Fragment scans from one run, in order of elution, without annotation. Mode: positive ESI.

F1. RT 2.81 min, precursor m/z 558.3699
70.067 ... 48,
166.088 ... 30,
171.155 ... 76,
195.117 ... 37,
263.143 ... 773,
264.147 ... 149,
360.197 ... 999,
361.198 ... 187

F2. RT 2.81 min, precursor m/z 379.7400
70.069 ... 170,
84.049 ... 121,
98.060 ... 65,
118.094 ... 114,
120.084 ... 184,
141.106 ... 163,
143.120 ... 239,
146.102 ... 72,
171.119 ... 151,
183.116 ... 170,
194.133 ... 84,
197.135 ... 135,
199.112 ... 472,
213.100 ... 74,
217.136 ... 999,
218.140 ... 90,
223.128 ... 92,
227.106 ... 517,
229.123 ... 102,
245.132 ... 243,
253.110 ... 76,
268.171 ... 67,
270.155 ... 76,
288.177 ... 96,
289.039 ... 67,
316.172 ... 67,
344.187 ... 125,
354.302 ... 71

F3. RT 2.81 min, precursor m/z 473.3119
70.067 ... 91,
120.084 ... 31,
183.153 ... 66,
189.860 ... 46,
217.136 ... 355,
218.141 ... 36,
229.160 ... 999,
230.163 ... 111,
245.136 ... 76,
267.156 ... 36,
376.226 ... 37,
401.719 ... 31

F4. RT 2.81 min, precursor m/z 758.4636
199.110 ... 99,
217.136 ... 208,
218.143 ... 32,
227.106 ... 270,
228.112 ... 33,
229.124 ... 58,
245.132 ... 153,
247.133 ... 36,
268.171 ... 106,
344.187 ... 999,
345.189 ... 142,
387.239 ... 60,
415.239 ... 44,
471.226 ... 36,
491.255 ... 52,
588.307 ... 207,
589.309 ... 81

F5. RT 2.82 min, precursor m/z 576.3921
110.078 ... 58,
116.075 ... 142,
138.064 ... 122,
178.136 ... 280,
183.153 ... 300,
184.150 ... 113,
198.125 ... 67,
206.135 ... 174,
211.146 ... 941,
212.152 ... 58,
217.142 ... 62,
223.157 ... 955,
227.116 ... 60,
229.157 ... 182,
234.115 ... 60,
251.154 ... 999,
252.155 ... 202,
271.130 ... 85,
276.138 ... 62,
291.058 ... 91,
311.164 ... 76,
326.212 ... 400,
328.207 ... 60,
340.168 ... 69,
376.256 ... 62,
433.273 ... 96,
439.297 ... 60,
461.288 ... 109

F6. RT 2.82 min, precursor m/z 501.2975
70.061 ... 99,
116.072 ... 82,
120.079 ... 73,
136.080 ... 216,
155.083 ... 474,
156.086 ... 122,
170.096 ... 115,
183.152 ... 195,
185.164 ... 84,
188.119 ... 76,
213.091 ... 267,
217.139 ... 172,
229.096 ... 180,
230.118 ... 999,
231.120 ... 134,
233.135 ... 149,
240.178 ... 105,
245.130 ... 319,
252.138 ... 149,
261.124 ... 73,
301.192 ... 136,
313.135 ... 80,
329.179 ... 88,
337.225 ... 292,
365.217 ... 103,
371.212 ... 99,
391.173 ... 101,
408.190 ... 118

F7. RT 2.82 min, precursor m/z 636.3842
120.084 ... 52,
136.082 ... 48,
233.136 ... 999,
234.136 ... 149,
261.128 ... 719,
262.136 ... 65,
279.137 ... 187,
358.220 ... 44,
374.205 ... 53,
376.187 ... 245,
377.189 ... 52

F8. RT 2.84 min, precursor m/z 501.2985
70.069 ... 156,
120.086 ... 87,
127.092 ... 62,
133.063 ... 76,
136.078 ... 221,
155.085 ... 371,
156.089 ... 85,
183.153 ... 279,
184.080 ... 69,
204.142 ... 94,
213.090 ... 336,
214.093 ... 60,
217.136 ... 151,
229.102 ... 131,
230.117 ... 999,
233.132 ... 234,
240.178 ... 84,
245.132 ... 175,
252.136 ... 127,
261.127 ... 224,
269.164 ... 63,
301.196 ... 109,
302.148 ... 69,
329.190 ... 59,
337.224 ... 318,
338.230 ... 135,
387.207 ... 64,
408.190 ... 93

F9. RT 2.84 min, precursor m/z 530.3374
70.068 ... 50,
127.091 ... 110,
155.084 ... 202,
217.139 ... 31,
229.160 ... 999,
230.161 ... 83,
274.158 ... 34,
284.141 ... 52,
302.154 ... 46

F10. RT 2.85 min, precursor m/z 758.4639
70.069 ... 36,
199.111 ... 54,
217.139 ... 233,
218.145 ... 37,
227.108 ... 322,
229.126 ... 72,
245.129 ... 158,
247.134 ... 47,
268.171 ... 112,
273.165 ... 31,
326.174 ... 70,
344.186 ... 999,
345.190 ... 159,
387.244 ... 48,
415.234 ... 68,
471.231 ... 47,
491.248 ... 53,
588.306 ... 196,
589.317 ... 92

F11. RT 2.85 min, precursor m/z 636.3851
117.074 ... 48,
120.084 ... 92,
127.087 ... 63,
155.083 ... 59,
179.134 ... 44,
211.150 ... 57,
212.118 ... 48,
229.154 ... 75,
233.135 ... 999,
234.138 ... 129,
245.136 ... 41,
261.130 ... 604,
262.134 ... 77,
264.123 ... 48,
279.136 ... 165,
280.138 ... 84,
281.129 ... 44,
326.215 ... 42,
358.208 ... 110,
376.195 ... 335,
377.195 ... 173,
391.678 ... 45,
394.189 ... 47,
404.677 ... 42,
455.769 ... 53,
475.742 ... 59,
479.294 ... 47,
594.742 ... 50

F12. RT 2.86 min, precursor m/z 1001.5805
120.084 ... 77,
155.092 ... 81,
183.156 ... 396,
229.157 ... 253,
230.117 ... 999,
231.124 ... 90,
233.139 ... 300,
240.172 ... 120,
252.138 ... 146,
261.130 ... 441,
262.138 ... 111,
301.203 ... 116,
329.195 ... 120,
337.228 ... 911,
338.226 ... 133,
365.223 ... 683,
366.229 ... 120,
408.194 ... 118,
462.269 ... 90,
500.291 ... 90,
512.296 ... 128,
530.300 ... 145,
562.258 ... 150,
563.272 ... 79,
589.871 ... 75,
594.329 ... 740,
595.327 ... 274,
772.413 ... 94

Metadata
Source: Pseudomonas aeruginosa
Mass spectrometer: microTOF LC
Run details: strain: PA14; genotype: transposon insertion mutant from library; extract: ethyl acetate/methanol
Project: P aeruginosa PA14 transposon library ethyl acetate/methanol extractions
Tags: proteomics
Accession: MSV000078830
